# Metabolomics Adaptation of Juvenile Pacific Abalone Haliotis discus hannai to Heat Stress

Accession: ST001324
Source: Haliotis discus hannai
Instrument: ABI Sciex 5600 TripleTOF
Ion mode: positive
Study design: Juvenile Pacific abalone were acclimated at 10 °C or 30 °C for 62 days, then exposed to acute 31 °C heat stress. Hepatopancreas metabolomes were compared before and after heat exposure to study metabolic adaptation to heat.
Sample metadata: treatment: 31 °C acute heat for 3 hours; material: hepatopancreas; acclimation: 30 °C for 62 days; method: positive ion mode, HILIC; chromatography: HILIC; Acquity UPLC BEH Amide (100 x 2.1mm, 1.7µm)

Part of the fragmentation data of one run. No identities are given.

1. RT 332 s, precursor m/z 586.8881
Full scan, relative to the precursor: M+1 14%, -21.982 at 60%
**MAJOR [above 50% of base peak]** 422.879
**MODERATE [10-50%]** 340.882, 504.877
**MINOR [below 10%]** 128.958, 234.912, 274.914, 316.935, 356.897, 364.866, 438.922

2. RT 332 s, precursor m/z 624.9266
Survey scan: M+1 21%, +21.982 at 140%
**MAJOR [above 50% of base peak]** 316.915, 356.905, 398.915, 438.905
**MODERATE [10-50%]** 422.888, 480.931, 504.871
**MINOR [below 10%]** 128.958, 234.925, 274.916

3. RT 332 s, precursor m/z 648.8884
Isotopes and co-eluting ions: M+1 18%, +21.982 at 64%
**MAJOR [above 50% of base peak]** 422.874, 462.872, 504.887
**MODERATE [10-50%]** 340.876, 356.913, 380.877, 398.915, 438.917, 544.885, 586.867

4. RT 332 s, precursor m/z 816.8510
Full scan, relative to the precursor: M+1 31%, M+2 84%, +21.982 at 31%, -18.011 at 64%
**MAJOR [above 50% of base peak]** 504.887, 568.829, 610.827, 634.810, 650.843, 692.845
**MODERATE [10-50%]** 128.951, 556.356, 570.344, 586.897

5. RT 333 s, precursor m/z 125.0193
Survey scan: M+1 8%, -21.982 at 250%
**MAJOR [above 50% of base peak]** 42.040, 43.042
**MODERATE [10-50%]** 63.004, 80.057, 81.049, 83.065, 95.062, 108.060, 109.079, 110.084

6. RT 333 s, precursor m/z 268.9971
**MAJOR [above 50% of base peak]** 104.994

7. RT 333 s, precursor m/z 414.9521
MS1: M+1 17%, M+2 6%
**MAJOR [above 50% of base peak]** 128.954, 226.018, 274.033
**MODERATE [10-50%]** 148.001, 169.990, 176.077, 250.942, 263.989, 264.986, 333.035

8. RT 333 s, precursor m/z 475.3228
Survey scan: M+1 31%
**MAJOR [above 50% of base peak]** 475.320
**MINOR [below 10%]** 128.956

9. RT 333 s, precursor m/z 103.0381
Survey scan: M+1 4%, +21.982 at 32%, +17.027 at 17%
**MAJOR [above 50% of base peak]** 41.043
**MODERATE [10-50%]** 40.919, 42.045, 43.058, 44.058, 46.067, 59.036

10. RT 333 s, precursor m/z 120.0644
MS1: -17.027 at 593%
**MAJOR [above 50% of base peak]** 56.053
**MODERATE [10-50%]** 57.034, 58.069, 74.063, 102.094
**MINOR [below 10%]** 41.039, 43.021, 46.032, 59.075, 84.047

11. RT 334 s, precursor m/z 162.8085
**MAJOR [above 50% of base peak]** 43.021, 60.085, 85.031, 102.094, 103.042
**MODERATE [10-50%]** 44.025, 57.036, 61.087, 86.035, 104.044

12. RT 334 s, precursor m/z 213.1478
**MAJOR [above 50% of base peak]** 211.145
**MODERATE [10-50%]** 110.085, 213.149
**MINOR [below 10%]** 95.063, 109.079, 111.090, 123.093, 128.956, 165.137, 193.138

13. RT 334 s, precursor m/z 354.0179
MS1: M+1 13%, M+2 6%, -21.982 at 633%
**MAJOR [above 50% of base peak]** 128.950, 169.987
**MODERATE [10-50%]** 87.046, 116.995, 138.022, 242.007, 247.952, 263.978, 265.957
**MINOR [below 10%]** 97.028

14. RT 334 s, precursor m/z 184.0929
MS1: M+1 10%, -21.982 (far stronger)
**MAJOR [above 50% of base peak]** 83.001
**MODERATE [10-50%]** 101.011, 102.093, 111.007
**MINOR [below 10%]** 42.035, 56.055, 58.070, 59.074, 85.084, 125.023

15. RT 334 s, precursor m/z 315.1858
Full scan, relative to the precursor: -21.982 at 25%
**MAJOR [above 50% of base peak]** 282.051
**MODERATE [10-50%]** 154.084, 266.018, 300.073
**MINOR [below 10%]** 73.050, 95.011, 97.031, 125.024, 128.956, 233.082

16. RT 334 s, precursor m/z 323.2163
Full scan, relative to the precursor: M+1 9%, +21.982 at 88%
**MAJOR [above 50% of base peak]** 162.112
**MINOR [below 10%]** 60.086, 62.986, 85.031, 102.097, 103.042, 104.994, 128.956, 142.966, 194.155

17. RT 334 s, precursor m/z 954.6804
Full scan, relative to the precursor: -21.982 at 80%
**MAJOR [above 50% of base peak]** 910.678
**MINOR [below 10%]** 103.039, 162.114, 626.872, 662.303, 676.299, 750.874, 774.856, 790.874, 954.667

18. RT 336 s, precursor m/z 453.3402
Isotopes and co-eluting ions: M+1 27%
**MAJOR [above 50% of base peak]** 453.340
**MODERATE [10-50%]** 435.328
**MINOR [below 10%]** 100.114, 159.031, 182.161, 209.166, 210.149, 226.193, 326.275, 336.222

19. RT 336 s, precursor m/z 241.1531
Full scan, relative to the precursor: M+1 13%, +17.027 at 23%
**MAJOR [above 50% of base peak]** 241.153
**MODERATE [10-50%]** 58.066, 84.084, 196.096
**MINOR [below 10%]** 70.068, 85.066, 98.977, 128.108, 144.104, 168.101

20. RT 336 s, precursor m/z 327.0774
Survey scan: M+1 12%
**MAJOR [above 50% of base peak]** 327.078
**MINOR [below 10%]** 57.036, 71.015, 73.031, 75.046, 97.030, 119.993, 121.000, 163.011, 193.022

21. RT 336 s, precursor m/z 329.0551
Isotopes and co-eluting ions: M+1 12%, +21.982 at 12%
**MAJOR [above 50% of base peak]** 97.030
**MODERATE [10-50%]** 327.076
**MINOR [below 10%]** 41.041, 57.036, 69.035, 104.968, 114.091, 164.991, 194.997, 237.009

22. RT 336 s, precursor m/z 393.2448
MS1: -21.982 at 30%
**MAJOR [above 50% of base peak]** 393.242
**MINOR [below 10%]** 97.032, 167.080, 194.997, 237.009, 249.157, 329.079

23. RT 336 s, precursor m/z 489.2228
**MAJOR [above 50% of base peak]** 393.248, 489.224
**MODERATE [10-50%]** 327.076, 471.290
**MINOR [below 10%]** 60.083, 128.957, 146.091, 189.085, 249.168, 328.088

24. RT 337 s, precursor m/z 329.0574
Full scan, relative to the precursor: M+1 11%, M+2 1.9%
**MAJOR [above 50% of base peak]** 97.031
**MODERATE [10-50%]** 327.076
**MINOR [below 10%]** 57.036, 69.035, 104.971, 164.989, 195.001, 237.012, 329.059

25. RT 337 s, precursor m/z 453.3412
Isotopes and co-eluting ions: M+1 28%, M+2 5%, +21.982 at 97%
**MAJOR [above 50% of base peak]** 453.338
**MODERATE [10-50%]** 97.031, 195.001, 435.329
**MINOR [below 10%]** 159.026, 209.165, 210.147, 237.007, 329.056, 336.225

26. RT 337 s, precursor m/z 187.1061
**MAJOR [above 50% of base peak]** 58.068, 187.110
**MODERATE [10-50%]** 59.074
**MINOR [below 10%]** 42.036, 44.053, 60.085, 70.069, 84.083, 96.048, 142.122

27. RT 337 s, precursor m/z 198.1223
**MAJOR [above 50% of base peak]** 95.063
**MODERATE [10-50%]** 60.084, 68.052
**MINOR [below 10%]** 41.040, 43.056, 58.066, 71.087, 102.093, 138.024, 187.108

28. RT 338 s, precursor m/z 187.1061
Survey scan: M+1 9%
**MAJOR [above 50% of base peak]** 58.068
**MODERATE [10-50%]** 59.075, 187.108
**MINOR [below 10%]** 42.036, 128.074

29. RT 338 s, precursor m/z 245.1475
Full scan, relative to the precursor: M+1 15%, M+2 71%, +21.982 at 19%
**MAJOR [above 50% of base peak]** 100.077, 245.150
**MODERATE [10-50%]** 58.067, 84.086, 111.047, 128.109, 155.116, 183.151, 199.142, 201.122

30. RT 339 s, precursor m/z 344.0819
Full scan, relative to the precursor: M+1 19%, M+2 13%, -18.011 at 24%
**MAJOR [above 50% of base peak]** 127.036
**MODERATE [10-50%]** 98.986, 219.073, 252.045, 326.068
**MINOR [below 10%]** 70.069, 168.077, 182.116, 187.101, 200.048
